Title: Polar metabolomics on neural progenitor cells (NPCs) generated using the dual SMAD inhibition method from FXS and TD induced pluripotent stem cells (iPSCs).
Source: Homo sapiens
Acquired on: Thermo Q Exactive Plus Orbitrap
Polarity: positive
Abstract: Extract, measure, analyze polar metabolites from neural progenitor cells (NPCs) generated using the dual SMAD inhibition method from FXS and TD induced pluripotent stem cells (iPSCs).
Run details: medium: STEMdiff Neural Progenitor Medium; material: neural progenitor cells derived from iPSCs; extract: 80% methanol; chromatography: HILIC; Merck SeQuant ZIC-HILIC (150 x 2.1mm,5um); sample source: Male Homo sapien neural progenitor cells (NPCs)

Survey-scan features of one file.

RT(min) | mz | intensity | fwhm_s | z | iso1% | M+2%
6.25 | 560.470 | 7.1e4 | 43 | - | - | -
6.25 | 186.944 | 4.8e4 | 16 | - | - | -
6.25 | 284.331 | 4.4e4 | 21 | - | - | -
6.25 | 116.127 | 4.0e4 | 9 | - | - | -
6.28 | 282.119 | 3.5e5 | 16 | 1 | 15 | -
6.28 | 146.027 | 1.6e5 | 21 | - | - | -
6.28 | 174.039 | 8.8e4 | 16 | - | - | -
6.28 | 100.022 | 6.1e4 | 17 | - | - | -
6.28 | 115.050 | 5.5e4 | 31 | - | - | -
6.28 | 108.045 | 4.3e4 | 11 | - | - | -
6.28 | 170.081 | 4.0e4 | 16 | - | - | -
6.28 | 137.984 | 3.7e4 | 7 | - | - | -
6.30 | 129.102 | 4.0e5 | 19 | - | - | -
6.30 | 123.075 | 5.3e4 | 7 | - | - | -
6.30 | 170.129 | 4.8e4 | 34 | - | - | -
6.32 | 244.079 | 5.3e5 | 21 | - | - | -
6.32 | 174.998 | 1.3e5 | 17 | - | - | -
6.32 | 257.074 | 8.2e4 | 11 | - | - | -
6.32 | 282.083 | 4.9e4 | 11 | - | - | -
6.35 | 221.074 | 1.6e5 | 17 | - | - | -
6.35 | 229.118 | 8.8e4 | 23 | - | - | -
6.35 | 165.067 | 6.3e4 | 37 | - | - | -
6.35 | 105.045 | 6.1e4 | 46 | - | - | -
6.35 | 186.112 | 5.7e4 | 29 | - | - | -
6.35 | 238.074 | 5.4e4 | 9 | - | - | -
6.35 | 128.047 | 4.3e4 | 10 | - | - | -
6.35 | 171.157 | 3.8e4 | 11 | - | - | -
6.37 | 130.086 | 5.3e5 | 16 | - | - | -
6.37 | 122.081 | 4.0e5 | 40 | - | - | -
6.37 | 288.203 | 1.6e5 | 20 | - | - | -
6.37 | 175.071 | 1.2e5 | 19 | - | - | -
6.37 | 121.032 | 8.8e4 | 11 | - | - | -
6.37 | 190.120 | 8.8e4 | 11 | - | - | -
6.37 | 220.040 | 8.5e4 | 16 | - | - | -
6.37 | 188.054 | 7.4e4 | 7 | - | - | -
6.37 | 112.112 | 7.0e4 | 44 | - | - | -
6.37 | 158.045 | 6.7e4 | 14 | - | - | -
6.37 | 238.086 | 5.9e4 | 10 | - | - | -
6.37 | 354.078 | 5.3e4 | 14 | - | - | -
6.37 | 82.066 | 5.3e4 | 20 | - | - | -
6.37 | 120.056 | 5.3e4 | 39 | - | - | -
6.37 | 133.076 | 4.8e4 | 30 | - | - | -
6.37 | 186.008 | 4.6e4 | 33 | - | - | -
6.39 | 166.072 | 3.8e5 | 16 | - | - | -
6.39 | 202.043 | 1.4e5 | 11 | - | - | -
6.39 | 148.097 | 1.2e5 | 46 | - | - | -
6.39 | 298.161 | 1.0e5 | 11 | - | - | -
6.39 | 214.099 | 9.4e4 | 50 | - | - | -
6.39 | 160.116 | 8.7e4 | 46 | - | - | -
6.42 | 162.050 | 4.1e5 | 14 | - | - | -
6.42 | 222.108 | 1.8e5 | 14 | - | - | -
6.42 | 196.064 | 1.1e5 | 11 | - | - | -
6.42 | 320.143 | 1.1e5 | 10 | - | - | -
6.42 | 356.184 | 1.0e5 | 10 | - | - | -
6.42 | 260.053 | 7.2e4 | 24 | - | - | -
6.42 | 224.112 | 6.5e4 | 34 | - | - | -
6.42 | 197.053 | 6.1e4 | 9 | - | - | -
6.42 | 301.111 | 5.9e4 | 6 | - | - | -
6.42 | 134.081 | 4.0e4 | 14 | - | - | -
6.42 | 184.181 | 3.6e4 | 9 | - | - | -
6.44 | 319.114 | 2.7e5 | 20 | - | - | -
6.44 | 364.171 | 1.1e5 | 14 | - | - | -
6.44 | 257.124 | 7.4e4 | 11 | - | - | -
6.44 | 260.197 | 7.1e4 | 11 | - | - | -
6.44 | 158.165 | 6.9e4 | 40 | - | - | -
6.44 | 107.071 | 4.9e4 | 29 | - | - | -
6.44 | 199.169 | 4.8e4 | 11 | - | - | -
6.47 | 217.118 | 1.6e5 | 29 | - | - | -
6.47 | 178.097 | 7.8e4 | 49 | - | - | -
6.47 | 280.162 | 7.5e4 | 43 | - | - | -
6.47 | 183.160 | 5.1e4 | 20 | - | - | -
6.47 | 142.097 | 5.1e4 | 39 | - | - | -
6.47 | 186.160 | 4.7e4 | 14 | - | - | -
6.49 | 284.098 | 9.7e4 | 11 | - | - | -
6.49 | 205.086 | 5.9e4 | 21 | - | - | -
6.49 | 362.101 | 5.3e4 | 13 | - | - | -
6.51 | 215.154 | 1.8e5 | 20 | - | - | -
6.51 | 310.176 | 8.6e4 | 17 | - | - | -
6.51 | 544.457 | 7.7e4 | 29 | - | - | -
6.51 | 175.119 | 7.2e4 | 34 | - | - | -
6.51 | 168.113 | 6.7e4 | 10 | - | - | -
6.51 | 99.075 | 5.6e4 | 24 | - | - | -
6.51 | 218.113 | 5.6e4 | 27 | - | - | -
6.51 | 488.394 | 5.4e4 | 39 | - | - | -
6.54 | 132.089 | 1.4e5 | 51 | - | - | -
6.54 | 279.093 | 8.6e4 | 46 | - | - | -
6.54 | 223.155 | 4.6e4 | 7 | - | - | -
6.56 | 250.201 | 1.5e5 | 21 | - | - | -
6.56 | 203.102 | 1.0e5 | 21 | - | - | -
6.56 | 400.887 | 8.2e4 | 43 | - | - | -
6.56 | 210.196 | 6.9e4 | 29 | - | - | -
6.58 | 115.465 | 4.2e5 | 17 | - | - | -
6.58 | 403.232 | 1.5e5 | 27 | - | - | -
6.58 | 193.095 | 1.2e5 | 40 | - | - | -
6.58 | 235.080 | 1.2e5 | 46 | - | - | -
6.58 | 219.059 | 1.1e5 | 18 | - | - | -
6.58 | 213.094 | 8.0e4 | 24 | - | - | -
6.61 | 116.060 | 5.4e5 | 14 | - | - | -
6.61 | 294.129 | 2.3e5 | 13 | - | - | -
6.61 | 95.086 | 7.6e4 | 49 | - | - | -
